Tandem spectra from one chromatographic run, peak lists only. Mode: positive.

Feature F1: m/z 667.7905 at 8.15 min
117.062=6|123.016=3|157.081=5|162.028=3|175.110=7|176.045=5|186.103=4|191.012=3|253.092=3|313.186=3|333.228=3|351.216=3|387.243=6|437.191=3|496.326=3|609.409=3|622.030=3|664.421=3|664.466=2|665.438=4|665.478=4|667.789=100

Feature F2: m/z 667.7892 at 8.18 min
80.998=3|117.064=9|118.062=2|133.992=2|175.113=7|186.103=2|194.069=2|197.058=2|211.075=2|237.098=2|244.150=2|291.208=2|347.141=2|365.091=2|365.162=2|387.240=3|652.626=2|665.319=3|665.392=2|665.464=4|665.509=2|667.788=100

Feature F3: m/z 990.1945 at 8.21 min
80.997=2|117.063=5|157.079=3|175.111=10|186.103=9|206.875=2|215.126=5|233.155=3|244.150=2|273.174=2|291.202=5|437.188=2|639.490=2|640.499=3|903.761=3|987.221=2|988.214=2|990.196=100

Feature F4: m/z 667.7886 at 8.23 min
99.051=1|117.063=3|175.016=1|175.110=2|176.044=2|184.961=3|186.104=2|233.158=4|244.149=1|267.105=2|273.181=1|313.187=3|351.215=1|554.366=1|564.379=2|664.472=3|664.977=2|665.352=2|665.453=2|667.788=100

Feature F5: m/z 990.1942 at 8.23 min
99.051=2|117.063=4|157.080=4|175.110=5|186.106=5|215.125=2|233.154=3|291.203=3|639.488=2|679.481=2|987.205=3|987.721=2|988.214=3|988.665=4|990.195=100

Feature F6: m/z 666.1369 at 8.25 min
117.062=100|132.075=28|175.109=100|179.047=36|181.069=33|186.104=67|197.061=29|233.158=67|291.199=38|313.187=55|371.250=30|545.362=27|551.333=41|622.015=32|662.782=27|663.124=46|663.328=35|663.448=81|664.310=31|664.467=47

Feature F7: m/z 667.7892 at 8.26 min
117.062=1|175.113=5|186.105=4|215.127=4|233.158=1|237.093=1|273.173=2|313.187=2|409.259=2|429.278=2|437.187=1|438.193=1|438.288=1|496.264=1|622.026=1|661.965=1|664.461=2|664.534=1|665.342=3|665.443=4|665.494=1|667.790=100

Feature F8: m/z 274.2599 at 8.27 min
102.061=4|105.041=3|106.058=5|205.047=3|230.233=5|233.112=5|256.249=18|274.260=100

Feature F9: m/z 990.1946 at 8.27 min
117.064=8|157.078=3|175.113=5|176.047=2|186.104=6|215.127=3|233.153=3|242.917=2|244.152=2|273.172=2|291.201=2|331.218=3|389.242=4|563.370=2|639.495=6|640.509=2|641.494=2|737.518=2|800.520=2|987.719=3|988.692=3|990.195=100

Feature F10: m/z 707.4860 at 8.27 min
90.944=2|176.042=3|225.055=2|267.105=2|295.146=3|437.187=2|439.199=3|495.267=11|496.266=5|551.323=10|552.328=4|607.390=15|608.393=4|639.495=100|640.500=53|641.504=15|663.459=11|664.460=3|666.649=2|687.142=2|704.456=2|705.508=2

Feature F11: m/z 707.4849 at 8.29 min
176.044=7|184.959=4|197.057=5|237.093=4|323.138=4|495.262=33|496.267=6|551.329=35|552.333=14|570.123=4|607.393=38|608.396=14|609.412=4|639.499=100|640.501=44|641.503=13|663.455=20|664.450=7|686.815=6|704.461=7|705.345=4|705.443=7

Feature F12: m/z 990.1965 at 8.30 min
115.049=2|117.064=10|157.096=3|175.109=4|186.103=6|206.119=3|215.125=5|233.154=4|291.207=3|329.146=2|603.406=2|639.485=3|987.721=2|990.198=100

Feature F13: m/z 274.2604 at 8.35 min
70.032=3|88.044=8|105.040=4|106.057=6|117.043=3|158.094=3|184.962=3|205.083=4|230.125=4|230.229=3|254.232=4|256.248=28|274.260=100

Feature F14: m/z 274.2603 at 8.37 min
71.053=4|88.043=6|117.042=3|191.067=5|205.083=3|230.121=4|254.232=7|256.249=21|274.260=100

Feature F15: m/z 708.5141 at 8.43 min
176.045=4|437.186=4|439.202=9|440.197=4|495.261=75|496.264=31|497.269=4|551.327=100|552.329=44|553.327=9|607.390=99|608.395=50|609.398=10|610.398=2|639.505=4|663.453=86|664.459=38|665.464=11|666.463=3|686.801=4|687.145=2|708.513=2

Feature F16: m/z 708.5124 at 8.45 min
383.132=2|437.193=2|439.197=12|440.201=4|495.263=79|496.265=23|497.269=5|551.327=97|552.331=43|553.331=6|554.335=3|607.391=100|608.392=43|609.394=7|663.454=70|664.455=38|665.461=8|666.450=2|686.800=2|687.463=1|706.987=2|708.507=2

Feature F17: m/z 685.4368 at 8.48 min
684.977=1|685.323=1|685.437=100

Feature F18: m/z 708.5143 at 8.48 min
176.046=1|383.135=2|437.186=1|439.197=13|440.202=3|441.201=2|495.263=81|496.268=26|497.270=4|551.327=98|552.331=37|553.334=9|607.391=100|608.394=46|609.401=8|610.398=2|663.454=74|664.458=44|665.465=8|687.141=1|706.488=2|708.512=2

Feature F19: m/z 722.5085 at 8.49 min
439.198=1|495.263=7|496.265=2|551.327=9|552.331=4|607.391=11|608.393=4|625.515=1|663.453=7|664.460=3|665.457=1|685.437=100|686.442=32|687.444=2|703.447=1|719.458=2

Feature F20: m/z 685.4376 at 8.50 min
685.438=100

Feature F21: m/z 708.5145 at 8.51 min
383.133=2|439.196=13|440.202=3|495.263=83|496.266=26|497.269=4|551.326=100|552.331=37|553.333=9|607.390=97|608.394=47|609.398=9|610.405=1|663.455=85|664.459=41|665.464=9|666.466=2|706.491=2|708.509=2

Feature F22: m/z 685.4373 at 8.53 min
685.437=100

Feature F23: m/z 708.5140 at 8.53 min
383.133=2|439.198=15|440.201=3|495.263=83|496.266=27|497.271=4|551.326=100|552.330=40|553.332=8|607.391=95|608.394=45|609.396=10|610.403=1|663.455=69|664.457=39|665.461=8|666.463=1|706.488=1|708.510=2

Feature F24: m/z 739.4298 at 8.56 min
74.063=7|124.911=4|142.924=5|181.060=3|233.105=2|459.184=29|460.185=6|461.198=23|462.200=5|495.260=3|551.330=4|597.488=8|607.385=3|637.493=3|663.457=6|685.435=4|735.831=9|736.169=11|736.508=5|736.627=3|737.462=7|739.431=100

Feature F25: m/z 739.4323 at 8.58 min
123.013=3|124.911=10|142.923=8|176.047=2|437.188=4|459.181=26|460.185=6|461.198=31|462.206=10|551.324=3|597.492=4|598.490=3|637.479=4|639.498=3|735.835=10|736.171=7|736.503=7|736.618=2|737.405=4|737.505=5|737.640=2|739.430=100

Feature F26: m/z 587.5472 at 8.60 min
123.013=2|176.044=7|184.958=5|193.063=2|237.093=3|383.157=2|584.519=4|585.358=2|585.442=2|587.547=100

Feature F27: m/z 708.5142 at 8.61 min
162.027=7|184.959=8|295.996=5|383.127=4|439.197=21|495.263=85|496.265=32|497.265=4|551.328=100|552.332=38|553.337=8|607.390=96|608.394=34|609.395=16|663.453=61|664.458=28|665.457=7|686.818=4|705.809=6|706.149=23|706.482=33|706.820=22

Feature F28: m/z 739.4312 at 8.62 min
124.912=8|133.993=4|142.923=10|184.957=3|195.079=2|337.012=2|437.188=4|459.184=22|460.179=6|461.200=39|462.207=8|551.318=2|597.490=6|637.485=2|735.837=11|736.172=5|736.502=3|736.597=3|736.648=2|737.490=5|737.604=2|739.432=100

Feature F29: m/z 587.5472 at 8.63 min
123.017=3|137.032=2|162.024=2|176.049=4|184.961=5|209.065=3|242.921=2|585.311=2|585.349=2|585.487=2|587.547=100

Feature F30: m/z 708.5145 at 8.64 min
176.045=6|184.957=6|193.062=7|237.092=6|437.191=8|439.196=17|495.264=75|496.267=37|551.325=99|552.329=35|553.337=8|597.487=7|607.392=100|608.391=49|609.396=21|663.457=79|664.457=46|665.457=9|705.491=11|706.148=50|706.484=73|706.818=51

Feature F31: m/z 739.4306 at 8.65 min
124.910=3|142.925=6|176.046=4|184.961=2|346.966=3|459.183=22|460.188=4|461.200=29|462.206=8|597.490=6|615.504=4|685.445=3|735.508=2|735.831=3|736.029=3|736.181=4|736.507=5|736.615=3|737.416=6|737.503=4|737.656=3|739.431=100

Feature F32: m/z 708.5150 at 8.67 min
176.045=10|184.963=7|315.189=5|437.191=6|439.196=13|495.265=79|496.266=26|551.326=89|552.330=33|553.335=10|607.390=78|608.394=35|609.393=9|641.509=17|642.521=7|663.454=77|664.456=45|665.461=8|705.537=7|706.150=70|706.487=100|706.821=47

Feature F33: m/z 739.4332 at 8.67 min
124.911=7|142.921=4|176.042=4|221.101=2|459.182=24|460.190=7|461.199=29|462.203=5|474.375=3|479.210=3|597.487=4|598.494=4|615.493=4|736.020=4|736.169=3|736.389=2|736.518=4|736.586=2|737.413=4|737.476=4|737.508=4|739.432=100

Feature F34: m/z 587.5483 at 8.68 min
123.016=2|162.027=2|175.018=2|176.048=3|184.960=7|195.081=2|219.040=1|242.921=2|357.053=2|416.978=1|585.285=2|585.336=1|585.440=2|585.479=2|585.521=2|587.549=100

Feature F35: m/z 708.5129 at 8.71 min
175.112=4|176.043=7|437.189=4|439.201=17|495.264=47|496.265=21|525.840=4|551.327=73|552.327=25|607.390=65|608.392=29|641.513=14|642.518=6|663.459=35|664.458=19|665.469=6|705.488=5|705.525=5|706.149=100|706.338=4|706.484=96|706.819=76

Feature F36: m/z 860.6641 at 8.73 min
184.959=1|192.989=1|224.957=1|237.091=1|326.159=1|559.516=3|561.527=1|615.500=1|739.423=1|741.435=1|761.430=1|857.642=1|860.664=100

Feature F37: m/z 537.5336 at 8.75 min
80.916=1|123.014=1|133.991=1|176.045=3|181.063=1|237.089=1|242.922=1|254.230=2|281.281=17|282.215=1|282.266=100|283.271=17|284.276=2|299.294=20|300.297=7|341.199=1|499.278=1|535.307=1|535.349=1|537.539=3

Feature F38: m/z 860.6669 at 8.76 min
184.961=1|219.083=1|242.921=1|265.095=1|338.042=1|559.512=2|560.521=1|574.097=1|617.473=1|699.479=1|739.434=1|741.455=1|761.395=1|762.414=1|800.544=1|857.689=1|860.664=100

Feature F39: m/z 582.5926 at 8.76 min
123.013=3|134.977=2|159.016=2|162.031=2|176.045=3|184.967=3|205.028=2|251.105=2|271.259=3|281.121=2|281.282=21|282.266=100|283.268=22|299.296=34|300.299=6|301.300=3|321.145=2|367.005=2|502.480=3|537.532=15|538.527=5|580.340=2

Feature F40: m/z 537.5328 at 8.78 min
123.014=2|162.027=2|176.044=3|181.059=2|184.960=3|195.075=2|253.085=2|256.251=2|264.252=2|265.089=2|281.283=13|282.267=100|283.271=15|299.294=14|300.296=4|342.196=2|379.161=2|449.216=2|499.269=2|535.316=3|535.364=3|537.530=3

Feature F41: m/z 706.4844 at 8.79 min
80.998=5|117.064=6|176.045=8|186.102=9|209.057=4|215.127=5|244.149=5|389.243=6|438.277=5|495.262=14|496.325=4|551.325=34|552.331=7|607.392=35|608.389=18|641.507=16|663.457=60|664.456=19|665.452=5|704.475=5|704.618=4|706.483=100

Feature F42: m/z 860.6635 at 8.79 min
137.033=4|146.956=6|175.111=4|176.043=9|181.063=5|184.957=5|255.108=5|295.147=5|335.205=5|485.260=4|559.521=9|761.418=6|762.421=7|800.523=7|857.704=5|860.668=100

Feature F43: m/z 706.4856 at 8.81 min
117.061=5|162.030=4|176.044=9|186.107=5|409.254=3|437.186=4|438.187=4|495.260=10|496.277=4|551.327=32|552.332=4|607.391=36|608.396=17|641.512=10|663.455=49|664.457=14|665.472=4|703.403=3|703.446=3|703.549=5|703.594=4|706.484=100

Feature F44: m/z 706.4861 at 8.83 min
87.013=3|117.062=4|215.126=4|233.156=5|495.259=8|525.851=3|551.328=23|552.328=8|607.392=35|608.390=13|609.397=3|641.508=10|642.509=7|663.457=47|664.458=23|665.456=4|680.467=3|703.400=3|703.471=3|704.430=3|704.578=3|706.484=100

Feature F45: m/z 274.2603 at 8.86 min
88.046=4|105.040=3|106.057=10|148.061=3|184.958=10|205.081=5|218.090=3|229.148=3|230.124=6|230.236=6|233.117=3|254.228=7|256.249=24|274.259=100

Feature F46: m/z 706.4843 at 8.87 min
175.111=5|313.188=5|319.250=5|338.044=5|437.194=5|438.279=7|495.263=19|503.196=5|551.324=40|552.331=14|583.392=6|607.390=60|608.397=17|641.512=22|642.523=6|663.453=50|664.462=29|665.454=9|703.464=7|703.568=7|704.539=5|706.483=100

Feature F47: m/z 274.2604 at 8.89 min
70.032=6|88.045=9|106.058=7|184.958=6|230.121=5|254.232=4|256.249=22|274.259=100

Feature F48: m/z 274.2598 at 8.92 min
70.030=4|88.043=9|89.049=4|102.060=6|105.040=4|106.056=4|184.958=4|204.042=4|230.122=5|233.121=4|254.231=5|256.246=16|274.260=100

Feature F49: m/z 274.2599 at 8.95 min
80.914=3|88.045=10|102.060=3|105.040=3|106.057=3|184.961=5|191.065=4|212.217=3|254.233=5|256.247=17|257.252=3|272.309=3|274.260=100

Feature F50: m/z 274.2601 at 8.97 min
70.033=5|88.045=7|106.057=11|191.071=4|230.123=6|230.231=7|231.122=5|254.234=11|255.234=4|256.250=20|257.251=9|274.261=100

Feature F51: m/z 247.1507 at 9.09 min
83.030=5|124.060=100|148.062=19|165.090=6|188.099=7

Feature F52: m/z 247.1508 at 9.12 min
106.059=5|124.060=100|125.063=9|148.062=20|165.087=7|189.092=10

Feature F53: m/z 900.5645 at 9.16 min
120.938=4|163.986=5|206.000=14|228.067=3|290.027=30|308.039=17|326.051=100|327.056=10|575.502=11|597.484=11|598.490=5|599.500=5|601.517=18|602.522=5|695.468=11|696.469=4|738.514=4|739.508=3|864.547=6|865.546=5|882.555=4|900.565=51

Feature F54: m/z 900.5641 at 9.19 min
120.939=4|163.987=4|206.000=11|228.066=6|290.027=35|308.040=14|326.050=100|327.054=9|575.501=7|597.482=12|598.488=4|599.499=9|600.501=3|601.519=15|602.521=4|695.466=13|696.469=4|738.514=3|864.541=5|865.551=4|882.551=3|900.563=39

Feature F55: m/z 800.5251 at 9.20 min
86.065=8|120.939=12|146.957=100|184.053=27|207.979=98|208.983=9|463.220=7|595.472=22|596.467=14|597.489=17|599.496=10|617.454=88|618.459=43|619.462=20|621.484=14|661.486=7|717.445=13|741.451=74|742.452=33|745.483=11|761.410=10|800.526=69

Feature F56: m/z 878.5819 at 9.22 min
152.047=3|188.071=5|200.932=2|220.020=8|226.933=3|239.221=3|263.224=3|268.044=4|283.006=7|286.057=3|286.976=2|304.067=4|573.492=4|575.501=100|576.507=45|577.511=13|761.403=2|763.433=2|794.541=3|795.538=3|842.564=3|878.580=3

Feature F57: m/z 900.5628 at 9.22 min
163.985=7|206.000=18|226.935=10|228.065=5|290.027=39|308.038=17|326.051=100|327.051=12|575.503=10|576.503=4|597.487=13|599.504=15|600.503=6|601.518=16|602.520=5|695.463=14|738.508=7|761.408=4|864.539=10|865.549=5|882.538=5|900.562=49

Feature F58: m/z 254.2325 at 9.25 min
69.038=3|81.039=4|83.054=9|95.056=6|97.071=5|100.083=6|109.073=3|111.089=7|123.091=5|142.134=3|167.971=5|184.871=4|184.958=5|193.175=4|210.204=5|212.188=5|212.219=100|213.092=4|213.221=15|254.231=20

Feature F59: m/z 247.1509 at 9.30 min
83.029=5|107.032=7|108.035=1|124.060=100|125.062=5|135.942=1|148.063=27|149.063=2|165.090=10|166.095=1|189.092=3|245.250=1

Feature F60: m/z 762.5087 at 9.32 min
95.056=5|120.939=28|145.974=4|163.986=100|181.997=4|184.055=12|263.222=5|439.215=9|575.504=22|576.508=12|577.521=6|578.515=4|599.503=37|600.506=14|621.486=78|622.491=38|623.492=5|639.492=4|719.463=34|720.467=16|760.494=3|762.510=57

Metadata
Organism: Arrhenia epichysium
Acquired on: impact HD
Setting: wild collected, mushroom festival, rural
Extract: methanol
Material: mushroom fruiting body tissue
Project: Mount Pisgah Mushrooms 2019 Samples
MassIVE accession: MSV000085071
